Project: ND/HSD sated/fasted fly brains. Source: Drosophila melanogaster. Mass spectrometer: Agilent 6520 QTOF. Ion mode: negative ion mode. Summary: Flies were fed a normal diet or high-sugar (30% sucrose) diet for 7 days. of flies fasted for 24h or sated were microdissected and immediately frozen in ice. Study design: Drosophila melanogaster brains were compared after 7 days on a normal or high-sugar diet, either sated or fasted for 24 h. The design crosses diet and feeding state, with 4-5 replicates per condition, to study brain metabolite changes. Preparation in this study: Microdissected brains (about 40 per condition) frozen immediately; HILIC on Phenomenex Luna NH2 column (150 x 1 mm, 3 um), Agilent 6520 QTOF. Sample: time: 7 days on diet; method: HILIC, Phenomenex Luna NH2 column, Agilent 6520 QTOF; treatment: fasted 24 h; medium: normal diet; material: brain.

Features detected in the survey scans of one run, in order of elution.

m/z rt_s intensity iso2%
157.946 1400 7.1e2 -
272.881 1401 1.4e3 -
595.802 1401 8.8e2 -
212.912 1402 1.1e3 -
276.929 1402 8.1e2 -
621.827 1402 8.1e2 -
459.830 1402 7.4e2 -
330.900 1403 1.4e3 52
275.881 1403 1.1e3 -
379.908 1403 1.1e3 -
175.954 1403 8.2e2 -
319.890 1403 8.0e2 -
174.056 1403 6.7e2 -
230.531 1404 1.9e3 -
308.506 1404 1.3e3 -
639.783 1404 1.1e3 -
287.912 1404 8.8e2 -
317.889 1404 8.7e2 -
141.016 1404 8.0e2 -
216.916 1404 7.2e2 -
550.775 1404 7.0e2 -
366.886 1404 6.8e2 -
462.065 1405 1.6e3 -
191.020 1405 7.2e2 -
362.901 1405 6.8e2 -
196.907 1406 1.6e3 -
233.046 1406 9.1e2 -
235.919 1406 8.2e2 -
296.878 1406 7.4e2 -
176.980 1408 1.0e3 -
544.845 1408 9.8e2 -
372.966 1408 9.2e2 -
350.852 1408 7.3e2 -
630.794 1408 6.8e2 -
176.047 1409 1.2e3 -
657.792 1410 1.3e3 -
968.000 1410 1.1e3 -
345.010 1410 8.1e2 -
983.995 1411 9.9e2 -
595.807 1411 9.1e2 -
